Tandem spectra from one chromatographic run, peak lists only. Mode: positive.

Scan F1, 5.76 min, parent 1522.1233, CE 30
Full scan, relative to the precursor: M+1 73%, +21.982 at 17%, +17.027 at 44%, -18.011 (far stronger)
+++ (above 25% of base peak): 184.073, 629.549 | ++ (5-25%): 81.070, 86.096, 95.085, 364.261, 389.304, 603.537, 627.529, 628.535, 746.600, 770.603 | + (below 5%): 125.000, 769.589

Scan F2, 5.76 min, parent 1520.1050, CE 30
+++ (above 25% of base peak): 184.073, 389.304, 627.534, 709.511, 768.583 | ++ (5-25%): 81.070, 83.085, 85.101, 86.096, 95.085, 146.981, 304.204, 341.305, 364.262, 563.539, 611.537, 746.602 | + (below 5%): 91.054, 97.101, 133.101, 279.266

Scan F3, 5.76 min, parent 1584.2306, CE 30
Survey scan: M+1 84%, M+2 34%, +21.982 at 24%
+++ (above 25% of base peak): 184.073 | ++ (5-25%): 86.097, 125.000, 746.604, 838.629, 1584.220

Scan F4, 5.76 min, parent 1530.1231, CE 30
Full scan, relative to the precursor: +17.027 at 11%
+++ (above 25% of base peak): 389.305 | ++ (5-25%): 79.054, 81.070, 91.054, 93.070, 95.085, 107.085, 109.101, 121.101, 184.073, 364.261, 390.275, 611.541, 637.555, 778.570 | + (below 5%): 105.070, 119.085, 133.101, 266.284

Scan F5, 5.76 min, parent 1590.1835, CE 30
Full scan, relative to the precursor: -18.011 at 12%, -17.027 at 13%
+++ (above 25% of base peak): 184.073 | ++ (5-25%): 86.096, 812.613, 838.632 | + (below 5%): 125.000

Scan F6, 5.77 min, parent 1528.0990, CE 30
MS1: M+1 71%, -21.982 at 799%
+++ (above 25% of base peak): 184.073, 385.273, 389.305, 775.543 | ++ (5-25%): 81.070, 86.096, 93.070, 95.085, 97.065, 120.966, 121.101, 164.008, 185.077, 294.314, 304.200, 364.261, 392.291, 731.497, 732.495, 774.541, 776.552 | + (below 5%): 91.054, 105.071, 119.085, 503.544, 635.537

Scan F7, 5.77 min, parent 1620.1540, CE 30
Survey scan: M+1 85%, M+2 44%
+++ (above 25% of base peak): 389.304, 390.276 | ++ (5-25%): 79.054, 81.070, 93.070, 95.085, 105.070, 184.073, 304.196, 637.556, 657.579 | + (below 5%): 91.054, 109.101, 121.101, 778.574

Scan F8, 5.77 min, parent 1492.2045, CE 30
+++ (above 25% of base peak): 184.073 | ++ (5-25%): 86.096, 125.000, 746.605, 1492.201

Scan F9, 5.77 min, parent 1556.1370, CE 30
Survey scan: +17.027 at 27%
+++ (above 25% of base peak): 184.073, 389.305, 390.276 | ++ (5-25%): 79.054, 81.070, 91.054, 93.070, 95.086, 105.070, 107.086, 119.086, 121.101, 292.300, 637.557, 778.575 | + (below 5%): 83.086, 86.096, 812.613

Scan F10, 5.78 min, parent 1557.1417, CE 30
+++ (above 25% of base peak): 184.073, 389.305, 390.273 | ++ (5-25%): 79.054, 81.070, 91.054, 93.070, 95.085, 105.070, 107.085, 109.101, 119.085, 133.101, 292.299, 304.197, 390.312, 391.278, 637.553, 638.554

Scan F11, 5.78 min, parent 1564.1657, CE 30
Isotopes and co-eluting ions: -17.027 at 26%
+++ (above 25% of base peak): 184.073 | ++ (5-25%): 86.096, 812.617 | + (below 5%): 125.000

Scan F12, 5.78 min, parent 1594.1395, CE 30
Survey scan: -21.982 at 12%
+++ (above 25% of base peak): 364.260, 389.305, 390.311 | ++ (5-25%): 79.054, 81.070, 91.054, 93.070, 95.086, 105.070, 107.085, 109.102, 121.101, 133.101, 135.117, 184.073, 266.284, 304.209, 365.263, 611.534, 612.543, 657.583, 658.582 | + (below 5%): 83.086, 119.085, 279.268

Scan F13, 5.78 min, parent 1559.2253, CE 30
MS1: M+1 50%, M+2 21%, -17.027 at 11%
+++ (above 25% of base peak): 184.073 | ++ (5-25%): 86.096, 125.000, 185.076, 746.607, 1559.215 | + (below 5%): 389.304, 390.314, 747.610

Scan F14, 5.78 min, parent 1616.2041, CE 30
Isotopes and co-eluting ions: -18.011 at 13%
+++ (above 25% of base peak): 184.073 | ++ (5-25%): 86.096, 125.000, 185.077, 838.632, 839.635

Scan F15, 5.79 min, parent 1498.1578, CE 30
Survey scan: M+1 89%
+++ (above 25% of base peak): 184.073, 746.605 | ++ (5-25%): 86.096

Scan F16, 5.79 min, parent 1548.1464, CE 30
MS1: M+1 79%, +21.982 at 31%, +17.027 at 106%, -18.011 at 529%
+++ (above 25% of base peak): 184.073, 389.305, 629.549 | ++ (5-25%): 81.070, 86.096, 95.085, 304.193, 390.274, 768.583, 769.587, 770.603, 796.623

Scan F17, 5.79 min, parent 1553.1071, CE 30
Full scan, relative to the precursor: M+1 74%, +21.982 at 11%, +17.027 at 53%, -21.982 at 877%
+++ (above 25% of base peak): 120.966, 164.009, 184.073, 304.210, 774.543, 775.538, 800.560, 801.568 | ++ (5-25%): 81.070, 120.274, 213.876, 457.110, 529.082, 630.910, 757.532, 1205.314

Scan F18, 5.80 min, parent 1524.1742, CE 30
+++ (above 25% of base peak): 184.073 | ++ (5-25%): 86.096, 746.605

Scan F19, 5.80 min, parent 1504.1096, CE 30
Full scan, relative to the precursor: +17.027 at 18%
+++ (above 25% of base peak): 364.260, 389.305 | ++ (5-25%): 79.054, 81.070, 93.070, 95.085, 107.086, 184.073, 266.283, 304.214, 363.288, 390.275, 611.532, 752.551 | + (below 5%): 105.069, 459.690, 535.644, 537.346

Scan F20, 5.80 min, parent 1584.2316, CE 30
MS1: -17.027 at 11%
+++ (above 25% of base peak): 184.073 | ++ (5-25%): 86.097, 185.077, 746.604, 747.607, 838.631, 839.637 | + (below 5%): 125.000

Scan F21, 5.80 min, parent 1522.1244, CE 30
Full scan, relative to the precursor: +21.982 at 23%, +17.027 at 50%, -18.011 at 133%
+++ (above 25% of base peak): 184.073, 389.305, 603.533, 629.547 | ++ (5-25%): 81.070, 95.086, 304.197, 364.255, 390.276, 744.586, 770.596 | + (below 5%): 93.070, 323.075, 768.579, 782.909, 1050.689

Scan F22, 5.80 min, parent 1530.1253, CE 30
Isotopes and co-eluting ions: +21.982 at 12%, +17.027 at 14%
+++ (above 25% of base peak): 389.305, 390.276 | ++ (5-25%): 79.054, 81.070, 91.054, 93.070, 95.086, 105.070, 107.086, 119.086, 121.101, 135.117, 184.074, 292.300, 304.224, 363.290, 364.262, 611.534, 637.558, 778.566 | + (below 5%): 109.101

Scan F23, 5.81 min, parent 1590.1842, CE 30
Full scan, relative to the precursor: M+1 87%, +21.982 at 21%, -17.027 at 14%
+++ (above 25% of base peak): 184.073 | ++ (5-25%): 86.096, 125.000, 812.624, 838.632 | + (below 5%): 304.218

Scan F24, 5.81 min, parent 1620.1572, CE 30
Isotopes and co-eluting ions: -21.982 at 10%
+++ (above 25% of base peak): 389.305, 390.273 | ++ (5-25%): 79.054, 81.070, 93.070, 95.086, 105.070, 107.085, 121.101, 184.073, 304.221, 390.313, 391.279, 637.549, 638.559, 657.582, 658.579, 778.580 | + (below 5%): 91.054, 119.085, 292.298

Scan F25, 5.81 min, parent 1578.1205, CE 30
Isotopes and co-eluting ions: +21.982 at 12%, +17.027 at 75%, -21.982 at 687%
+++ (above 25% of base peak): 120.966, 164.008, 184.073, 758.512, 800.556, 801.556 | ++ (5-25%): 81.070, 95.085, 304.200, 659.538, 660.538, 757.509 | + (below 5%): 101.806, 110.297, 175.667, 335.037, 415.509, 431.729, 467.590

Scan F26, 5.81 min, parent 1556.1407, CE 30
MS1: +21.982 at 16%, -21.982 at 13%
+++ (above 25% of base peak): 389.305, 390.276 | ++ (5-25%): 81.070, 91.054, 93.070, 95.086, 184.074, 292.299, 637.556, 778.575 | + (below 5%): 79.055, 105.070, 107.085, 121.101

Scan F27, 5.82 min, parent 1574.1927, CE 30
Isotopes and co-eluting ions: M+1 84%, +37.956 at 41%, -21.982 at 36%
+++ (above 25% of base peak): 184.073 | ++ (5-25%): 86.096, 304.215, 796.611, 822.534

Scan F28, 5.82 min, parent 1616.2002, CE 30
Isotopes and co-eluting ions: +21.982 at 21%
+++ (above 25% of base peak): 184.073 | ++ (5-25%): 86.096, 838.634 | + (below 5%): 125.000

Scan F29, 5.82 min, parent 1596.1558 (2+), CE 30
+++ (above 25% of base peak): 184.074, 304.202, 613.553, 818.602 | ++ (5-25%): 71.086, 85.101, 86.097, 90.660, 114.703, 134.873, 146.982, 152.829, 183.100, 227.167, 351.190, 358.097, 390.306, 619.163, 754.566, 759.519, 777.903, 822.527

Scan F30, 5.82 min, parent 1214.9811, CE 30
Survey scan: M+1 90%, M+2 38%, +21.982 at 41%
+++ (above 25% of base peak): 264.268, 534.523 | ++ (5-25%): 252.268, 282.279 | + (below 5%): 516.510

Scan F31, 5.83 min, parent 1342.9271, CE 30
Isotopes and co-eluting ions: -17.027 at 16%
+++ (above 25% of base peak): 439.203, 495.266, 551.329, 607.389, 663.452 | ++ (5-25%): 304.224 | + (below 5%): 199.158, 383.139

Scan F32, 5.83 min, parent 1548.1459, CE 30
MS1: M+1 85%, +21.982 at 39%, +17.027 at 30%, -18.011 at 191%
+++ (above 25% of base peak): 184.073, 629.548 | ++ (5-25%): 81.070, 86.096, 95.086, 304.215, 389.305, 390.272, 613.551, 653.550, 1217.083 | + (below 5%): 79.054, 91.055, 513.551, 829.218

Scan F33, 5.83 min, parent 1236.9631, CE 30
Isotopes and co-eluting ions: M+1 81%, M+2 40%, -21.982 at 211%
+++ (above 25% of base peak): 574.517, 685.435 | ++ (5-25%): 304.217

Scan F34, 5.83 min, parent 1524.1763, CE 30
+++ (above 25% of base peak): 184.073 | ++ (5-25%): 304.201, 613.548, 746.615 | + (below 5%): 629.550, 772.610, 822.529

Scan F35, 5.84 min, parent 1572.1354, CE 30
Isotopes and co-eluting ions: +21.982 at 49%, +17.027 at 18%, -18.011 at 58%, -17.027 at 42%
+++ (above 25% of base peak): 184.073, 389.305, 653.549 | ++ (5-25%): 81.070, 91.055, 304.219, 390.277, 794.596 | + (below 5%): 86.096, 86.350, 93.070, 95.004, 95.085, 105.070, 457.434, 637.548, 1410.992

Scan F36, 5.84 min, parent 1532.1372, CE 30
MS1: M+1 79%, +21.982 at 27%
+++ (above 25% of base peak): 184.073, 389.305, 613.554 | ++ (5-25%): 71.085, 81.070, 85.101, 86.096, 91.054, 93.069, 95.085, 107.086, 119.085, 133.730, 304.205, 390.271, 637.549, 711.910, 876.123, 1141.368 | + (below 5%): 257.096, 318.058

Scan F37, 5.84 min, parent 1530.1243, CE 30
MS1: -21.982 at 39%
+++ (above 25% of base peak): 184.073, 389.305, 390.278 | ++ (5-25%): 81.070, 86.097, 93.070, 95.085, 130.289, 288.132, 299.937, 304.192, 304.229, 364.258, 384.728, 504.217, 611.535, 637.552, 658.739, 711.577, 894.721 | + (below 5%): 101.261, 124.999

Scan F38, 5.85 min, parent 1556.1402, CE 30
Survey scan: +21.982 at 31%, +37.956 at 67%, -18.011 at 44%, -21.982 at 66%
+++ (above 25% of base peak): 184.073, 389.305 | ++ (5-25%): 70.942, 72.402, 75.440, 75.549, 79.055, 95.086, 125.000, 129.761, 161.072, 208.148, 304.193, 390.276, 397.736, 417.550

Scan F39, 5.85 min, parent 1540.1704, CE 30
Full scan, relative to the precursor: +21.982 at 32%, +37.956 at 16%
+++ (above 25% of base peak): 184.073 | ++ (5-25%): 86.097, 838.623 | + (below 5%): 125.000

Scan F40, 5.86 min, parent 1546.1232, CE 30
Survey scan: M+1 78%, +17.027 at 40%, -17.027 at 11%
+++ (above 25% of base peak): 184.073, 653.550 | ++ (5-25%): 71.086, 81.070, 91.054, 93.070, 95.086, 304.192, 304.229, 313.272, 339.289, 340.292, 361.272, 364.261, 389.304, 392.292 | + (below 5%): 79.054, 97.101, 119.086, 794.560, 1126.747

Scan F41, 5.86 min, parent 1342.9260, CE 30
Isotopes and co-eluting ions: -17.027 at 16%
+++ (above 25% of base peak): 304.213, 439.204, 495.265, 551.329, 607.391, 663.453 | ++ (5-25%): 87.051, 276.106, 383.141, 571.495, 762.339, 783.409, 1105.413

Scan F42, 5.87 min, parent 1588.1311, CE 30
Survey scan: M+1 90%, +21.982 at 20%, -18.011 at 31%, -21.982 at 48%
+++ (above 25% of base peak): 653.549 | ++ (5-25%): 184.073, 304.210, 794.582, 1352.846

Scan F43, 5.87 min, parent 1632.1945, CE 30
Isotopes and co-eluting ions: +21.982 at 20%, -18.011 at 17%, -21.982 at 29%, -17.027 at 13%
+++ (above 25% of base peak): 184.073 | ++ (5-25%): 86.096, 185.077, 838.633, 839.637

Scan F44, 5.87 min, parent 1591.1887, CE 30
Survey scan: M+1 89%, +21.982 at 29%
+++ (above 25% of base peak): 184.073 | ++ (5-25%): 86.096, 125.000, 185.077, 838.635, 839.637

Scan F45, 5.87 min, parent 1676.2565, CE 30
+++ (above 25% of base peak): 184.073 | ++ (5-25%): 86.096, 125.000, 185.077, 838.630, 839.634

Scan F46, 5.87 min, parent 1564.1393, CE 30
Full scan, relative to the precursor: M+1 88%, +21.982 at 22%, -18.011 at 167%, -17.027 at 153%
+++ (above 25% of base peak): 184.073, 629.550, 653.549 | ++ (5-25%): 81.070, 86.097, 95.086, 146.982, 304.219, 678.551, 812.614, 861.614

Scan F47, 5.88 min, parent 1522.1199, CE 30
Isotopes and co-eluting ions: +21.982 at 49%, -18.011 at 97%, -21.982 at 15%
+++ (above 25% of base peak): 361.273, 629.550 | ++ (5-25%): 79.054, 81.070, 93.070, 95.086, 184.073, 304.221, 392.292, 611.537, 679.562

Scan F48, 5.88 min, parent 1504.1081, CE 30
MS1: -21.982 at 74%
+++ (above 25% of base peak): 361.273, 392.292 | ++ (5-25%): 79.054, 81.070, 91.054, 93.070, 95.086, 97.065, 105.070, 107.085, 119.086, 121.101, 129.054, 131.085, 133.101, 184.073, 203.179, 294.315, 304.195, 307.298, 389.305, 611.541, 752.554 | + (below 5%): 83.085, 97.101, 109.101, 147.116

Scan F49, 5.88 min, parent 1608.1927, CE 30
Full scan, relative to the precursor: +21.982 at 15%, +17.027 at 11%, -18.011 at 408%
+++ (above 25% of base peak): 184.073, 838.634 | ++ (5-25%): 86.096 | + (below 5%): 125.000, 304.203

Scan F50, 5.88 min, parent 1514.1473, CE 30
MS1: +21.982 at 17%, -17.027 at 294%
+++ (above 25% of base peak): 184.073 | ++ (5-25%): 86.096, 812.617 | + (below 5%): 304.200

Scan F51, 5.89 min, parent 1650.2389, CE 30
+++ (above 25% of base peak): 184.073 | ++ (5-25%): 86.096, 812.617, 838.631, 1650.239 | + (below 5%): 125.000

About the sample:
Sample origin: Homo sapiens
MS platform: Thermo Q Exactive HF hybrid Orbitrap
Run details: treatment: fatty acid supplementation; time: 12 days; material: iPSC-derived cardiomyocytes; method: reversed phase C18, positive mode; mass range: highmz; genotype: HADHA mutant
Project: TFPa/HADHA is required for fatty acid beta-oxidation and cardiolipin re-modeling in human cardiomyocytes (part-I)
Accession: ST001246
